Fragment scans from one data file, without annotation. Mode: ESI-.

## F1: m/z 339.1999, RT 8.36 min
#m/z,Int.
339.200,100
142.883,2
334.681,2
86.968,2
67.033,2
95.122,2
225.154,2
139.939,2

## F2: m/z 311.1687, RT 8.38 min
#m/z,Int.
311.169,100
183.012,3
90.878,1
145.826,1
72.995,1

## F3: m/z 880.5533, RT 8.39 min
#m/z,Int.
96.970,100
78.959,23
432.190,8
439.370,7
473.021,6
639.375,6
220.849,5
208.160,5
243.743,5

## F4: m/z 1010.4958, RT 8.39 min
#m/z,Int.
96.970,100
194.946,24
78.959,22
432.742,17
734.830,17
734.966,13
111.140,11

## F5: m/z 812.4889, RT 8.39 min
#m/z,Int.
279.233,100
303.233,64
253.218,31
283.264,29
714.510,26
255.233,25
281.248,20
752.566,18
152.996,16
78.959,12
725.516,11
96.970,11
419.256,9
305.250,9
466.331,9
280.237,4

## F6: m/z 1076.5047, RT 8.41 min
#m/z,Int.
96.970,100
78.959,48
194.946,32
880.555,23
176.935,18
995.561,18
541.256,14
209.914,13

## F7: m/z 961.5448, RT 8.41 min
#m/z,Int.
863.566,100
283.264,37
96.960,31
281.248,27
241.012,9
96.970,7
807.286,6
419.261,6
78.959,5
563.149,5
250.140,5
223.000,5
96.076,5
105.115,4
80.109,4
80.103,4

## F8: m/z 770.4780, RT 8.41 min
#m/z,Int.
253.217,100
227.202,47
672.500,35
281.249,18
78.959,7
436.285,7
403.263,5
462.301,5
375.230,5
399.760,5
401.245,5
584.721,4
254.220,4
249.033,4
140.084,3
96.970,3

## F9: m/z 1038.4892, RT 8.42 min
#m/z,Int.
96.970,100
176.937,27
194.947,25
946.276,24
303.233,23
78.959,23
458.737,18
182.882,16
90.038,13

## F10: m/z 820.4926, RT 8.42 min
#m/z,Int.
303.233,100
722.511,23
436.282,18
418.275,4
259.243,4
304.237,3

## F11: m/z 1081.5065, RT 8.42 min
#m/z,Int.
863.569,100
283.264,19
241.012,16
281.248,14
419.258,9
223.002,4
581.309,4

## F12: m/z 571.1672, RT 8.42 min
#m/z,Int.
473.190,100
491.199,5
474.192,4
544.549,4
341.118,4
347.809,3
130.971,3
113.999,3
206.241,3

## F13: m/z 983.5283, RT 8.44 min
#m/z,Int.
863.569,100
283.265,33
241.012,29
281.248,26
419.257,8
152.996,7
581.306,7
231.210,5
261.897,4
575.061,4
782.126,4
195.244,4
760.514,4
87.882,3

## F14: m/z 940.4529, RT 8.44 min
#m/z,Int.
303.233,100
96.970,47
722.513,38
842.477,19
78.959,9
436.284,7
198.918,5
160.871,5
450.216,4
313.141,4
175.189,4
144.918,4
65.025,3

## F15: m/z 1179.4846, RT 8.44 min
#m/z,Int.
863.565,100
1167.408,10
1118.286,10
436.733,9
781.301,8
108.915,8
103.947,7
87.874,7

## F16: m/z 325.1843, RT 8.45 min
#m/z,Int.
325.185,100
183.012,3
124.149,1

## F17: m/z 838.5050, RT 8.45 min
#m/z,Int.
279.233,100
283.264,59
305.249,52
281.248,49
740.527,37
152.996,31
303.233,30
255.233,23
419.257,21
331.264,21
78.959,19
751.534,19
253.217,16
778.575,12
96.970,10
307.264,9
437.269,8
329.249,7

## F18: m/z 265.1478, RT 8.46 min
#m/z,Int.
265.148,100
96.960,32

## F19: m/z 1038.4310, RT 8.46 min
#m/z,Int.
303.233,100
842.478,79
96.970,71
216.928,69
722.516,62
198.918,24
727.502,15
308.910,15
78.959,15
306.078,15
148.948,14
460.851,14
163.923,11

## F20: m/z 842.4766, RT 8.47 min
#m/z,Int.
303.234,100
96.970,58
722.516,16
293.250,16
78.959,12
267.233,11
281.249,9
387.835,8
211.882,7
259.243,7
542.212,7
302.340,7
138.862,7
59.892,6
60.071,6

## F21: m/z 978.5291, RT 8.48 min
#m/z,Int.
96.970,100
78.959,31
176.936,16
194.947,14
78.963,4

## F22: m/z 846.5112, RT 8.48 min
#m/z,Int.
329.249,100
303.234,50
748.530,44
436.285,15
285.259,4
330.253,3

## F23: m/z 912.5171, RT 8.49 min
#m/z,Int.
96.970,100
78.959,27
176.936,22
194.948,11
253.220,4

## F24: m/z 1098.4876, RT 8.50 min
#m/z,Int.
216.928,100
198.918,59
96.970,39
78.959,37
340.691,8
379.932,6
426.218,6
132.963,5

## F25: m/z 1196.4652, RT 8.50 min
#m/z,Int.
216.929,100
198.918,54
96.970,35
314.906,11
1019.686,7
517.821,6
1031.213,6
339.102,5

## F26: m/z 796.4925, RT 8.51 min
#m/z,Int.
253.218,100
698.512,22
462.302,5
281.249,5
313.821,3
96.970,3

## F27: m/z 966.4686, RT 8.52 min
#m/z,Int.
748.534,100
303.234,78
329.250,73
96.970,73
216.930,18
868.492,18
540.494,14
78.959,14
198.917,13
488.859,11
946.088,11
473.808,11
158.852,9

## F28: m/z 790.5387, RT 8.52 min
#m/z,Int.
329.249,100
281.247,83
253.218,80
730.568,43
254.221,30
303.231,29
267.230,20
279.233,18
285.259,16
540.645,14
241.830,13
171.968,13

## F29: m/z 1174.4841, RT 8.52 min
#m/z,Int.
96.970,100
194.947,29
176.936,26
880.557,25
357.876,16
213.935,14
574.419,14
250.790,12
193.954,12
212.895,11

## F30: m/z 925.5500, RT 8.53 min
#m/z,Int.
96.970,100
78.959,25
827.576,11
715.579,11
176.937,4
402.991,3
882.935,3

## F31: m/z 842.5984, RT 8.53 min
#m/z,Int.
281.248,100
279.234,64
96.970,58
293.249,42
782.578,27
303.233,26
795.713,23
698.494,21
121.901,20
293.030,19
416.217,19
77.955,19
353.338,18
437.300,17

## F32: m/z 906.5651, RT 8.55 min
#m/z,Int.
96.970,100
78.959,28

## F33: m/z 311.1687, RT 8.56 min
#m/z,Int.
311.169,100
183.011,2
254.133,1
238.942,1
84.968,1

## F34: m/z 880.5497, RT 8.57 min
#m/z,Int.
96.970,100
78.959,34
331.264,14
281.249,13
305.248,4
820.594,4
667.804,4
305.305,3
830.363,3
847.243,3

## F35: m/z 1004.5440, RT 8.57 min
#m/z,Int.
96.970,100
78.959,29
176.936,12
194.947,10

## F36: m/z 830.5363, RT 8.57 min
#m/z,Int.
96.970,100
78.959,28
255.234,9
305.249,5
306.253,5
770.565,4

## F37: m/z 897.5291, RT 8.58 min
#m/z,Int.
305.249,100
799.552,66
283.264,37
96.960,9
152.996,7
760.067,5
355.059,5
317.996,5

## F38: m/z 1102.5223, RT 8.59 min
#m/z,Int.
96.970,100
78.959,32
176.936,22
194.946,19
906.572,14
947.327,4
381.103,4
434.081,4
188.965,3

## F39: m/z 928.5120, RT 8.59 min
#m/z,Int.
96.970,100
78.959,24
176.936,18
194.947,11

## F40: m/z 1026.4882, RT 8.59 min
#m/z,Int.
96.970,100
78.959,38
176.936,25
194.947,24
830.534,13
198.918,4

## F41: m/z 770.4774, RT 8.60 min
#m/z,Int.
253.217,100
672.500,22
436.282,10

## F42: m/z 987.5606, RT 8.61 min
#m/z,Int.
889.585,100
283.264,39
307.265,29
241.012,23
96.960,22
419.257,14
152.996,10
581.309,8
223.002,5
78.959,4
889.763,3
599.324,3

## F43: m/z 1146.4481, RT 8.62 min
#m/z,Int.
216.929,100
198.918,44
96.970,30
176.935,7
314.903,7
539.908,5
939.469,5
609.906,5
539.824,5
361.217,4
194.888,4
123.889,4

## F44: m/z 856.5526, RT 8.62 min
#m/z,Int.
96.970,100
78.959,29
306.252,6
305.248,5
281.250,4

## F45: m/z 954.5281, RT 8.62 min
#m/z,Int.
96.970,100
78.959,26
176.936,15
194.947,13
856.551,3

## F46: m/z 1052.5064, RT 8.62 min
#m/z,Int.
96.970,100
78.959,39
176.936,30
194.947,27
856.553,15

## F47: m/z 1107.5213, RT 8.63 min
#m/z,Int.
889.586,100
283.264,21
241.011,13
307.265,9
541.651,6
536.450,6
534.268,6
541.365,6

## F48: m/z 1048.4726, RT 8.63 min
#m/z,Int.
216.928,100
198.918,93
96.970,41
974.070,27
176.935,22
523.599,21

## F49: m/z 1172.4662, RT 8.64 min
#m/z,Int.
216.929,100
198.918,61
96.970,27
314.905,13
176.936,4

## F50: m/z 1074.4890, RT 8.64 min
#m/z,Int.
216.929,100
198.918,60
96.970,41
78.959,22
176.936,4
314.904,3

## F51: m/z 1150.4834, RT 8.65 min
#m/z,Int.
96.970,100
194.946,36
856.551,32
176.936,27
957.870,8
607.037,7
622.767,7
330.920,6
97.894,6
139.952,6
221.999,6
189.181,6

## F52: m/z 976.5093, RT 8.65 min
#m/z,Int.
198.918,100
96.970,98
216.929,76
78.959,40
266.703,6
602.933,6
579.111,5
178.162,5
478.398,5
259.765,5
271.846,5

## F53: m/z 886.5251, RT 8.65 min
#m/z,Int.
283.264,100
701.516,54
152.996,46
419.258,39
281.249,38
788.548,24
78.959,20
437.268,15
417.241,7
96.970,7
702.521,3

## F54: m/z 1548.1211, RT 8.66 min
#m/z,Int.
283.265,100
701.515,77
788.547,58
419.258,45
281.249,36
152.996,27
437.269,19
417.241,9
283.235,5
1190.730,3

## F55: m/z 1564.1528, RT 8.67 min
#m/z,Int.
281.249,100
744.557,91
255.233,44
480.310,6

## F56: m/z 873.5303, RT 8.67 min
#m/z,Int.
281.249,100
775.554,50
283.265,39
152.996,9
112.986,8
309.282,3
419.257,3

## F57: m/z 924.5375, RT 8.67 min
#m/z,Int.
96.970,100
164.957,67
78.959,20

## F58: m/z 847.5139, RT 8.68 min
#m/z,Int.
749.533,100
283.265,94
255.232,26
447.040,19
540.484,16
560.396,15
539.600,15
408.661,14
117.930,13

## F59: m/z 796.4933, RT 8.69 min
#m/z,Int.
279.233,100
253.218,54
698.515,38
281.249,25
255.233,12
436.283,10
253.242,4
375.231,4
282.251,3
418.274,3

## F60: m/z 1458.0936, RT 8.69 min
#m/z,Int.
279.233,100
253.217,41
698.513,41
496.606,12
431.717,11
511.885,11
394.733,10
437.662,10
280.237,10
316.094,9
254.224,9

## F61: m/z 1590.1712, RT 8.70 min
#m/z,Int.
281.248,100
744.556,40
770.575,37
255.234,10
826.292,7
835.941,5
139.590,4
185.878,4
168.826,3

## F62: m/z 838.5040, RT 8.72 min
#m/z,Int.
305.249,100
255.233,37
740.526,23
452.279,6

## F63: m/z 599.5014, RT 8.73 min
#m/z,Int.
61.988,100

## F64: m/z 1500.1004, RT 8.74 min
#m/z,Int.
305.249,100
740.523,42
255.233,39
274.505,8
772.239,7
1241.651,7
182.032,7
160.047,6
490.434,6
395.530,6
474.353,6
148.576,6
113.710,6

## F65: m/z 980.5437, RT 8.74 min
#m/z,Int.
96.970,100
78.959,32
176.936,16
194.947,10
281.249,5

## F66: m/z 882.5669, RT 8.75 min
#m/z,Int.
96.970,100
78.959,29
281.249,5

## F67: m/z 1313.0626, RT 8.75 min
#m/z,Int.
281.248,100
775.557,74
283.265,12
673.382,10
965.563,9
623.052,9
642.237,8

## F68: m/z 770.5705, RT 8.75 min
#m/z,Int.
281.249,100
770.567,4

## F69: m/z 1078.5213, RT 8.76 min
#m/z,Int.
96.970,100
78.959,37
194.947,20
176.936,18
882.571,15

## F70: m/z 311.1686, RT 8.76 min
#m/z,Int.
311.169,100
183.013,3
270.775,2
221.935,2

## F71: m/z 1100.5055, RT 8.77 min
#m/z,Int.
216.928,100
198.918,75
96.970,58
78.959,36
176.936,6
238.822,5
146.974,4
88.960,4

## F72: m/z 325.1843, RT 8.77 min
#m/z,Int.
325.185,100
183.011,2
286.105,1
67.084,1
59.922,1

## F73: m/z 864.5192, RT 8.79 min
#m/z,Int.
305.249,100
281.249,44
766.542,22
478.292,6
78.959,3
140.012,3

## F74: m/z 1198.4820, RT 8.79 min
#m/z,Int.
216.929,100
198.918,54
96.970,23
314.905,8
176.935,7
874.990,6
1176.245,6
492.980,6
646.823,6
1144.970,5
143.854,5
158.968,5
171.801,5
265.096,5

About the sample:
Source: Homo sapiens
Mass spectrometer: Thermo Q Exactive Orbitrap
Sample: strain: LNCaP AI; material: LNCaP AI cells; method: negative polarity, reversed-phase C18; extract: butanol-methanol (1:1); chromatography: Reversed phase; Acquity CSH C18 (100 x 2.1mm, 1.7um)
Title: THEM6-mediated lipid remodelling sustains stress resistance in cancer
